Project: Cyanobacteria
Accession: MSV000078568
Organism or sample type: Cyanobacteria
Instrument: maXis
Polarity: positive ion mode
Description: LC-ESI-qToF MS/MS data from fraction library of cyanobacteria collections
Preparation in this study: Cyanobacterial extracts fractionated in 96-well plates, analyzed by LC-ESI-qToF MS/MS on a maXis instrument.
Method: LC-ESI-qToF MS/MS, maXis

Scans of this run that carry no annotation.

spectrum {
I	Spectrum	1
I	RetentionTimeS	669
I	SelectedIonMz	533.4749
227.007 (rel. int. 100) 531.481 (rel. int. 78) 531.665 (rel. int. 76) 531.525 (rel. int. 70) 530.667 (rel. int. 68) 531.603 (rel. int. 51)
445.188 (rel. int. 46) 132.085 (rel. int. 45) 459.386 (rel. int. 42) 531.394 (rel. int. 40) 361.404 (rel. int. 38) 146.151 (rel. int. 37)
123.143 (rel. int. 35) 463.532 (rel. int. 34) 274.099 (rel. int. 32) 336.897 (rel. int. 32) 422.311 (rel. int. 32) 497.440 (rel. int. 32)
255.990 (rel. int. 31) 223.240 (rel. int. 30) 461.359 (rel. int. 30) 284.883 (rel. int. 30) 339.243 (rel. int. 29) 463.290 (rel. int. 29)
448.239 (rel. int. 28) 363.878 (rel. int. 28) 112.098 (rel. int. 27) 448.180 (rel. int. 27)
}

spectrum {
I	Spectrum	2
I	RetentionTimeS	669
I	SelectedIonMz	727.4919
227.007 (rel. int. 100) 521.583 (rel. int. 92) 686.608 (rel. int. 39) 159.002 (rel. int. 38) 252.938 (rel. int. 37) 685.609 (rel. int. 35)
320.942 (rel. int. 29) 522.588 (rel. int. 28) 725.725 (rel. int. 28) 389.961 (rel. int. 24) 658.534 (rel. int. 23) 91.000 (rel. int. 21)
190.211 (rel. int. 21) 191.153 (rel. int. 21) 724.669 (rel. int. 21) 725.625 (rel. int. 20) 360.788 (rel. int. 20) 501.434 (rel. int. 20)
687.618 (rel. int. 20) 696.705 (rel. int. 20) 420.987 (rel. int. 19) 284.054 (rel. int. 19) 420.370 (rel. int. 19) 593.001 (rel. int. 19)
643.094 (rel. int. 18) 587.729 (rel. int. 18) 444.164 (rel. int. 17) 184.938 (rel. int. 17)
}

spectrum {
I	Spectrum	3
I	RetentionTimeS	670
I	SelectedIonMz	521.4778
519.739 (rel. int. 100)
}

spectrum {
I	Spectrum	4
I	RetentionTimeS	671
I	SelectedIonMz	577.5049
520.617 (rel. int. 100) 475.535 (rel. int. 73) 521.624 (rel. int. 63) 575.758 (rel. int. 44) 461.664 (rel. int. 31) 476.541 (rel. int. 29)
307.265 (rel. int. 25) 419.443 (rel. int. 25) 363.355 (rel. int. 22) 251.178 (rel. int. 22) 227.068 (rel. int. 19) 536.840 (rel. int. 18)
521.714 (rel. int. 18) 575.684 (rel. int. 17) 522.631 (rel. int. 16) 477.537 (rel. int. 15) 364.360 (rel. int. 14) 574.771 (rel. int. 12)
575.800 (rel. int. 12) 307.057 (rel. int. 12) 489.674 (rel. int. 11) 521.128 (rel. int. 11) 491.653 (rel. int. 11) 574.696 (rel. int. 10)
444.116 (rel. int. 10) 308.267 (rel. int. 10) 522.722 (rel. int. 10) 574.135 (rel. int. 9)
}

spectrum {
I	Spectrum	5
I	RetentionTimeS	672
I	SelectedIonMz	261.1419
181.074 (rel. int. 100) 259.241 (rel. int. 91) 118.031 (rel. int. 76) 259.209 (rel. int. 62)
}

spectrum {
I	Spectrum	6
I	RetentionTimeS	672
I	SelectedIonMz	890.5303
227.065 (rel. int. 100) 159.043 (rel. int. 49) 521.725 (rel. int. 38) 874.932 (rel. int. 35) 653.609 (rel. int. 29) 854.945 (rel. int. 29)
652.598 (rel. int. 26) 888.879 (rel. int. 26) 887.952 (rel. int. 24) 494.810 (rel. int. 24) 651.600 (rel. int. 24) 850.787 (rel. int. 24)
666.640 (rel. int. 23) 339.320 (rel. int. 22) 165.156 (rel. int. 22) 332.346 (rel. int. 22) 449.385 (rel. int. 22) 668.770 (rel. int. 22)
885.012 (rel. int. 22) 873.915 (rel. int. 22) 404.286 (rel. int. 21) 620.790 (rel. int. 20) 736.771 (rel. int. 20) 888.003 (rel. int. 20)
249.210 (rel. int. 20) 688.797 (rel. int. 20) 454.450 (rel. int. 19) 568.471 (rel. int. 19)
}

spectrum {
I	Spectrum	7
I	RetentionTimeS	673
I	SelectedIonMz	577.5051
520.615 (rel. int. 100) 475.535 (rel. int. 80) 461.663 (rel. int. 41) 521.617 (rel. int. 38) 251.172 (rel. int. 24) 363.354 (rel. int. 20)
575.752 (rel. int. 19) 462.672 (rel. int. 17) 227.064 (rel. int. 16) 307.263 (rel. int. 16) 476.534 (rel. int. 16) 477.541 (rel. int. 15)
419.445 (rel. int. 12) 575.680 (rel. int. 11) 420.444 (rel. int. 10) 442.527 (rel. int. 10) 491.654 (rel. int. 10) 522.732 (rel. int. 10)
484.015 (rel. int. 8) 535.737 (rel. int. 8) 536.845 (rel. int. 7) 441.532 (rel. int. 7) 425.424 (rel. int. 7) 201.056 (rel. int. 7)
273.274 (rel. int. 7) 574.763 (rel. int. 7) 365.362 (rel. int. 7) 523.637 (rel. int. 7)
}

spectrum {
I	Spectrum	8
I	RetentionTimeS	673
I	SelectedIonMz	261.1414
121.161 (rel. int. 100) 218.237 (rel. int. 82) 174.202 (rel. int. 76) 259.245 (rel. int. 76)
}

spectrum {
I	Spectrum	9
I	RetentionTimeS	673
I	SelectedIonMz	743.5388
741.890 (rel. int. 100) 206.197 (rel. int. 70) 631.704 (rel. int. 67) 741.964 (rel. int. 65) 152.107 (rel. int. 64) 184.979 (rel. int. 62)
266.109 (rel. int. 62) 500.574 (rel. int. 62) 721.513 (rel. int. 62) 541.148 (rel. int. 60) 402.142 (rel. int. 58) 716.123 (rel. int. 58)
243.047 (rel. int. 57) 436.429 (rel. int. 57) 697.877 (rel. int. 57) 353.058 (rel. int. 56) 636.777 (rel. int. 56) 725.854 (rel. int. 56)
405.154 (rel. int. 54) 521.713 (rel. int. 54) 541.190 (rel. int. 54) 721.401 (rel. int. 54) 722.070 (rel. int. 53) 479.471 (rel. int. 52)
671.984 (rel. int. 52) 657.826 (rel. int. 51) 319.316 (rel. int. 49) 420.307 (rel. int. 49)
}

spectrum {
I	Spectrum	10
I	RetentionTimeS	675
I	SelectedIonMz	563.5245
227.065 (rel. int. 100) 363.107 (rel. int. 70) 159.044 (rel. int. 51) 561.768 (rel. int. 46) 431.133 (rel. int. 41) 561.687 (rel. int. 35)
295.088 (rel. int. 30) 162.091 (rel. int. 20) 310.346 (rel. int. 18) 449.158 (rel. int. 18) 491.135 (rel. int. 18) 438.385 (rel. int. 17)
560.694 (rel. int. 17) 343.070 (rel. int. 16) 497.588 (rel. int. 16) 438.455 (rel. int. 16) 561.610 (rel. int. 16) 160.042 (rel. int. 15)
208.180 (rel. int. 15) 272.241 (rel. int. 15) 547.593 (rel. int. 15) 561.538 (rel. int. 15) 263.257 (rel. int. 14) 332.068 (rel. int. 14)
559.786 (rel. int. 14) 377.383 (rel. int. 14) 393.011 (rel. int. 14) 493.361 (rel. int. 13)
}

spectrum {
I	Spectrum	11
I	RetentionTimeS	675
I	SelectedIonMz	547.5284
545.691 (rel. int. 100) 205.095 (rel. int. 59) 545.760 (rel. int. 57) 214.258 (rel. int. 54) 413.360 (rel. int. 51) 213.173 (rel. int. 49)
503.257 (rel. int. 49) 185.143 (rel. int. 47) 236.254 (rel. int. 47) 527.539 (rel. int. 47) 499.718 (rel. int. 46) 429.659 (rel. int. 44)
479.684 (rel. int. 44) 508.801 (rel. int. 44) 501.579 (rel. int. 43) 544.811 (rel. int. 43) 501.664 (rel. int. 42) 514.687 (rel. int. 42)
227.062 (rel. int. 41) 309.050 (rel. int. 41) 482.495 (rel. int. 41) 186.979 (rel. int. 40) 228.179 (rel. int. 40) 406.472 (rel. int. 39)
544.749 (rel. int. 37) 545.643 (rel. int. 37)
}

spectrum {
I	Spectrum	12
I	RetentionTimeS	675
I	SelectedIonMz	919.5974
593.530 (rel. int. 100) 604.570 (rel. int. 72) 536.505 (rel. int. 63) 563.545 (rel. int. 57) 506.513 (rel. int. 56) 578.578 (rel. int. 53)
918.022 (rel. int. 52) 478.510 (rel. int. 50) 363.110 (rel. int. 45) 579.583 (rel. int. 41) 505.490 (rel. int. 40) 622.590 (rel. int. 39)
564.539 (rel. int. 37) 477.498 (rel. int. 35) 533.493 (rel. int. 35) 591.561 (rel. int. 35) 903.005 (rel. int. 35) 522.482 (rel. int. 33)
607.552 (rel. int. 33) 651.591 (rel. int. 33) 661.593 (rel. int. 32) 823.909 (rel. int. 32) 518.491 (rel. int. 30) 531.500 (rel. int. 30)
841.946 (rel. int. 30) 519.504 (rel. int. 28) 639.614 (rel. int. 28) 594.627 (rel. int. 28)
}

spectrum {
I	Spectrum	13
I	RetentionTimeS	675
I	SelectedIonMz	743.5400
741.902 (rel. int. 100) 741.841 (rel. int. 73) 631.703 (rel. int. 58) 740.969 (rel. int. 58) 741.747 (rel. int. 58) 709.323 (rel. int. 57)
471.041 (rel. int. 56) 709.370 (rel. int. 56) 541.681 (rel. int. 54) 709.728 (rel. int. 54) 184.981 (rel. int. 51) 208.128 (rel. int. 51)
238.269 (rel. int. 51) 345.212 (rel. int. 48) 509.772 (rel. int. 48) 606.201 (rel. int. 48) 207.176 (rel. int. 47) 606.816 (rel. int. 46)
682.935 (rel. int. 46) 715.907 (rel. int. 46) 742.014 (rel. int. 46) 235.242 (rel. int. 45) 266.095 (rel. int. 45) 336.249 (rel. int. 45)
159.042 (rel. int. 44) 227.064 (rel. int. 44) 258.943 (rel. int. 44) 402.146 (rel. int. 44)
}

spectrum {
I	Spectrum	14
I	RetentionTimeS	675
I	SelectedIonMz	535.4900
533.723 (rel. int. 100) 533.653 (rel. int. 26) 521.684 (rel. int. 19) 227.065 (rel. int. 17) 266.102 (rel. int. 17) 527.685 (rel. int. 17)
493.825 (rel. int. 16) 456.006 (rel. int. 16) 532.710 (rel. int. 16) 137.083 (rel. int. 15) 223.179 (rel. int. 15) 442.299 (rel. int. 15)
427.524 (rel. int. 15) 533.126 (rel. int. 15) 159.041 (rel. int. 14) 165.108 (rel. int. 14) 222.192 (rel. int. 14) 453.396 (rel. int. 14)
470.049 (rel. int. 14) 533.796 (rel. int. 14) 228.077 (rel. int. 13) 474.456 (rel. int. 13) 532.755 (rel. int. 13) 399.398 (rel. int. 13)
533.063 (rel. int. 13) 402.136 (rel. int. 13) 495.791 (rel. int. 13) 174.893 (rel. int. 12)
}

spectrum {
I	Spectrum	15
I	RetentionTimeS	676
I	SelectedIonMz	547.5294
545.640 (rel. int. 100) 481.506 (rel. int. 79) 482.507 (rel. int. 65) 134.177 (rel. int. 57) 149.183 (rel. int. 57) 171.049 (rel. int. 54)
523.046 (rel. int. 49) 545.546 (rel. int. 49) 263.000 (rel. int. 47) 303.283 (rel. int. 47) 321.033 (rel. int. 47) 325.224 (rel. int. 47)
538.470 (rel. int. 47) 433.523 (rel. int. 45) 445.665 (rel. int. 45) 159.045 (rel. int. 44) 405.867 (rel. int. 44) 544.674 (rel. int. 41)
545.740 (rel. int. 41) 184.980 (rel. int. 39) 479.679 (rel. int. 36)
}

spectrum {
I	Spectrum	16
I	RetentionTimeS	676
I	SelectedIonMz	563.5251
363.103 (rel. int. 100) 431.127 (rel. int. 98) 561.760 (rel. int. 91) 227.062 (rel. int. 79) 159.041 (rel. int. 78) 499.138 (rel. int. 40)
561.673 (rel. int. 40) 561.608 (rel. int. 38) 133.072 (rel. int. 38) 561.093 (rel. int. 34) 533.607 (rel. int. 31) 561.513 (rel. int. 31)
481.500 (rel. int. 26) 305.363 (rel. int. 24) 318.381 (rel. int. 24) 342.360 (rel. int. 24) 495.686 (rel. int. 24) 505.678 (rel. int. 24)
499.670 (rel. int. 23) 295.088 (rel. int. 21) 523.661 (rel. int. 21) 560.763 (rel. int. 21) 502.665 (rel. int. 21) 560.839 (rel. int. 18)
}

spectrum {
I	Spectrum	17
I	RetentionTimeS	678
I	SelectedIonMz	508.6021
371.340 (rel. int. 100) 441.516 (rel. int. 93) 469.557 (rel. int. 77) 206.166 (rel. int. 66) 437.492 (rel. int. 66) 321.306 (rel. int. 64)
458.743 (rel. int. 62) 170.845 (rel. int. 60) 339.048 (rel. int. 58) 385.946 (rel. int. 57) 443.505 (rel. int. 57) 381.995 (rel. int. 53)
385.430 (rel. int. 53) 464.740 (rel. int. 53) 236.288 (rel. int. 52) 479.904 (rel. int. 51) 483.535 (rel. int. 49) 168.170 (rel. int. 48)
415.020 (rel. int. 48) 305.122 (rel. int. 47) 370.208 (rel. int. 47) 414.963 (rel. int. 47)
}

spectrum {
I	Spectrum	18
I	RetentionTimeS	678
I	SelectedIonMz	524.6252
522.851 (rel. int. 100) 521.725 (rel. int. 16) 521.717 (rel. int. 13) 522.716 (rel. int. 10) 184.979 (rel. int. 2) 522.633 (rel. int. 2)
321.018 (rel. int. 1) 478.662 (rel. int. 1) 522.047 (rel. int. 1) 468.744 (rel. int. 1) 520.715 (rel. int. 1) 182.981 (rel. int. 1)
413.464 (rel. int. 1) 480.009 (rel. int. 1) 474.004 (rel. int. 1) 455.543 (rel. int. 1)
}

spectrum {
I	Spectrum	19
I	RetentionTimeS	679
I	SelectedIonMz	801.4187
640.612 (rel. int. 100) 642.610 (rel. int. 43) 641.615 (rel. int. 42) 658.630 (rel. int. 31) 608.566 (rel. int. 28) 609.570 (rel. int. 14)
610.563 (rel. int. 14) 572.575 (rel. int. 13) 227.059 (rel. int. 12) 345.384 (rel. int. 12) 659.630 (rel. int. 11) 643.609 (rel. int. 11)
660.628 (rel. int. 11) 635.179 (rel. int. 9) 431.127 (rel. int. 9) 661.626 (rel. int. 8) 499.143 (rel. int. 7) 220.220 (rel. int. 7)
526.484 (rel. int. 7) 292.251 (rel. int. 6) 377.389 (rel. int. 5) 363.104 (rel. int. 5) 528.558 (rel. int. 5) 567.161 (rel. int. 4)
793.763 (rel. int. 4) 439.350 (rel. int. 4) 230.266 (rel. int. 4) 793.263 (rel. int. 4)
}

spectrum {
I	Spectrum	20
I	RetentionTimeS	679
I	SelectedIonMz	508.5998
210.215 (rel. int. 100) 398.661 (rel. int. 98) 442.516 (rel. int. 91) 443.419 (rel. int. 91) 318.954 (rel. int. 87) 477.698 (rel. int. 85)
489.012 (rel. int. 85) 337.380 (rel. int. 84) 506.767 (rel. int. 84) 236.156 (rel. int. 82) 506.696 (rel. int. 82) 237.093 (rel. int. 80)
428.238 (rel. int. 78) 171.065 (rel. int. 75) 441.355 (rel. int. 73) 443.541 (rel. int. 73) 506.800 (rel. int. 73) 334.975 (rel. int. 71)
406.393 (rel. int. 71) 439.450 (rel. int. 71) 505.570 (rel. int. 71) 259.234 (rel. int. 67) 271.262 (rel. int. 65) 314.956 (rel. int. 65)
469.696 (rel. int. 65) 256.788 (rel. int. 64)
}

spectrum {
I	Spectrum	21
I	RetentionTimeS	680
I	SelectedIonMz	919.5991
491.482 (rel. int. 100) 477.498 (rel. int. 98) 563.533 (rel. int. 97) 578.568 (rel. int. 94) 227.061 (rel. int. 77) 651.594 (rel. int. 70)
506.513 (rel. int. 68) 604.563 (rel. int. 65) 622.576 (rel. int. 61) 518.480 (rel. int. 60) 536.500 (rel. int. 57) 519.523 (rel. int. 52)
535.520 (rel. int. 52) 591.544 (rel. int. 48) 564.541 (rel. int. 48) 535.499 (rel. int. 47) 918.011 (rel. int. 45) 579.573 (rel. int. 44)
917.954 (rel. int. 42) 448.443 (rel. int. 40) 916.952 (rel. int. 39) 503.485 (rel. int. 39) 902.989 (rel. int. 39) 607.559 (rel. int. 38)
519.491 (rel. int. 37) 623.583 (rel. int. 37) 504.501 (rel. int. 37) 605.564 (rel. int. 36)
}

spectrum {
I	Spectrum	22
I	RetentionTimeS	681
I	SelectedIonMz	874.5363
856.904 (rel. int. 100) 858.905 (rel. int. 64) 824.849 (rel. int. 59) 857.903 (rel. int. 54) 227.062 (rel. int. 44) 363.104 (rel. int. 33)
608.566 (rel. int. 31) 312.380 (rel. int. 29) 859.903 (rel. int. 29) 508.543 (rel. int. 25) 826.847 (rel. int. 22) 116.127 (rel. int. 19)
431.118 (rel. int. 17) 788.867 (rel. int. 16) 635.170 (rel. int. 14) 270.161 (rel. int. 14) 644.674 (rel. int. 14) 162.185 (rel. int. 13)
263.279 (rel. int. 12) 396.347 (rel. int. 12) 491.550 (rel. int. 12) 642.688 (rel. int. 12) 184.196 (rel. int. 12) 510.544 (rel. int. 11)
789.860 (rel. int. 11) 808.839 (rel. int. 11) 860.928 (rel. int. 11) 417.500 (rel. int. 11)
}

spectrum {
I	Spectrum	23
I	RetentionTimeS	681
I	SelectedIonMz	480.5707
478.671 (rel. int. 100) 303.311 (rel. int. 87) 441.512 (rel. int. 87) 232.244 (rel. int. 69) 342.172 (rel. int. 69) 279.091 (rel. int. 67)
477.551 (rel. int. 67) 443.465 (rel. int. 66) 444.295 (rel. int. 66) 374.243 (rel. int. 64) 424.111 (rel. int. 64) 343.308 (rel. int. 63)
184.226 (rel. int. 61) 478.503 (rel. int. 60) 344.293 (rel. int. 59) 172.989 (rel. int. 56) 306.300 (rel. int. 56) 478.468 (rel. int. 56)
108.016 (rel. int. 54) 439.339 (rel. int. 54) 477.515 (rel. int. 53) 477.032 (rel. int. 51) 478.769 (rel. int. 51) 409.376 (rel. int. 50)
429.664 (rel. int. 50)
}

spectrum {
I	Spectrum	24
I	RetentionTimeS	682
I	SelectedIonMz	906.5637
227.061 (rel. int. 100) 619.586 (rel. int. 86) 363.102 (rel. int. 60) 904.003 (rel. int. 46) 703.193 (rel. int. 43) 827.881 (rel. int. 40)
431.121 (rel. int. 39) 771.236 (rel. int. 38) 905.011 (rel. int. 32) 635.183 (rel. int. 31) 567.170 (rel. int. 30) 559.550 (rel. int. 30)
620.597 (rel. int. 27) 594.532 (rel. int. 25) 160.047 (rel. int. 25) 560.539 (rel. int. 25) 899.142 (rel. int. 25) 116.126 (rel. int. 23)
167.186 (rel. int. 23) 217.181 (rel. int. 23) 229.066 (rel. int. 23) 601.797 (rel. int. 23) 801.979 (rel. int. 23) 405.133 (rel. int. 21)
295.081 (rel. int. 21) 435.028 (rel. int. 21) 609.655 (rel. int. 21) 494.799 (rel. int. 21)
}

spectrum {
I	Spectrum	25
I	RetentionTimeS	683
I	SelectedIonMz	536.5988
534.715 (rel. int. 100) 533.710 (rel. int. 82) 533.573 (rel. int. 12) 201.045 (rel. int. 9) 266.096 (rel. int. 9) 453.996 (rel. int. 9)
284.952 (rel. int. 9) 454.026 (rel. int. 7) 411.182 (rel. int. 7) 316.948 (rel. int. 7) 318.935 (rel. int. 7) 121.127 (rel. int. 7)
533.831 (rel. int. 7) 343.824 (rel. int. 6) 472.031 (rel. int. 6) 283.921 (rel. int. 6) 494.777 (rel. int. 6) 216.205 (rel. int. 6)
520.725 (rel. int. 6) 95.094 (rel. int. 6) 130.050 (rel. int. 6) 131.144 (rel. int. 6) 372.354 (rel. int. 6) 334.956 (rel. int. 5)
452.016 (rel. int. 5) 533.647 (rel. int. 5) 503.717 (rel. int. 5) 534.590 (rel. int. 5)
}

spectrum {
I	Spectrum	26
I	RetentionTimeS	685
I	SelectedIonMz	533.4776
530.787 (rel. int. 100) 531.786 (rel. int. 84) 227.060 (rel. int. 75) 531.703 (rel. int. 34) 159.039 (rel. int. 24) 266.089 (rel. int. 24)
531.609 (rel. int. 22) 454.005 (rel. int. 21) 530.625 (rel. int. 20) 531.650 (rel. int. 19) 531.572 (rel. int. 18) 530.562 (rel. int. 16)
}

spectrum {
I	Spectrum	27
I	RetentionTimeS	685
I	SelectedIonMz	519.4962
517.706 (rel. int. 100) 517.619 (rel. int. 25) 217.028 (rel. int. 20) 273.973 (rel. int. 18) 212.771 (rel. int. 13) 487.700 (rel. int. 13)
441.521 (rel. int. 13) 448.931 (rel. int. 12) 238.213 (rel. int. 12) 338.379 (rel. int. 12) 500.399 (rel. int. 12) 501.678 (rel. int. 12)
277.278 (rel. int. 11) 377.450 (rel. int. 11) 393.233 (rel. int. 11) 227.056 (rel. int. 11) 209.214 (rel. int. 10) 388.412 (rel. int. 10)
442.530 (rel. int. 10) 219.025 (rel. int. 10) 455.480 (rel. int. 10) 480.255 (rel. int. 10)
}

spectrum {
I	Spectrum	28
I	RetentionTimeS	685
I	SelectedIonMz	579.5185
577.757 (rel. int. 100) 576.663 (rel. int. 16) 536.841 (rel. int. 14) 461.704 (rel. int. 14) 511.806 (rel. int. 13) 576.811 (rel. int. 12)
394.438 (rel. int. 12) 576.707 (rel. int. 12) 159.036 (rel. int. 11) 373.331 (rel. int. 11) 499.464 (rel. int. 11) 363.420 (rel. int. 11)
463.666 (rel. int. 11) 470.567 (rel. int. 11) 380.102 (rel. int. 10) 450.721 (rel. int. 10) 489.676 (rel. int. 10) 243.042 (rel. int. 10)
492.786 (rel. int. 10) 164.122 (rel. int. 10) 323.352 (rel. int. 10) 537.669 (rel. int. 10) 567.210 (rel. int. 10) 559.743 (rel. int. 9)
577.676 (rel. int. 9) 415.452 (rel. int. 9) 497.584 (rel. int. 9) 535.732 (rel. int. 9)
}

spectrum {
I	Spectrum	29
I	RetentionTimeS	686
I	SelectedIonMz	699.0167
227.060 (rel. int. 100) 431.122 (rel. int. 39) 567.158 (rel. int. 34) 363.104 (rel. int. 33) 159.041 (rel. int. 25) 696.826 (rel. int. 23)
635.187 (rel. int. 21) 623.964 (rel. int. 21) 665.258 (rel. int. 20) 499.142 (rel. int. 18) 696.950 (rel. int. 17) 174.196 (rel. int. 16)
377.431 (rel. int. 16) 228.056 (rel. int. 15) 388.471 (rel. int. 15) 434.401 (rel. int. 15) 652.300 (rel. int. 15) 369.402 (rel. int. 14)
521.739 (rel. int. 14) 564.033 (rel. int. 14) 505.484 (rel. int. 14) 413.260 (rel. int. 14) 517.587 (rel. int. 13) 668.224 (rel. int. 13)
671.831 (rel. int. 13) 696.070 (rel. int. 13) 417.418 (rel. int. 13) 463.095 (rel. int. 13)
}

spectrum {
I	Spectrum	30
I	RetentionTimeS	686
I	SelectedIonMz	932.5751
363.101 (rel. int. 100) 227.060 (rel. int. 96) 457.066 (rel. int. 63) 591.527 (rel. int. 61) 776.843 (rel. int. 58) 915.959 (rel. int. 52)
454.380 (rel. int. 48) 528.385 (rel. int. 47) 519.729 (rel. int. 47) 558.501 (rel. int. 47) 298.277 (rel. int. 46) 547.485 (rel. int. 43)
421.025 (rel. int. 42) 541.040 (rel. int. 42) 694.616 (rel. int. 42) 159.038 (rel. int. 41) 789.826 (rel. int. 41) 330.283 (rel. int. 40)
431.124 (rel. int. 40) 839.239 (rel. int. 40) 857.947 (rel. int. 40) 277.335 (rel. int. 39) 495.269 (rel. int. 39) 701.269 (rel. int. 39)
790.839 (rel. int. 39) 449.458 (rel. int. 38) 589.519 (rel. int. 38) 651.617 (rel. int. 38)
}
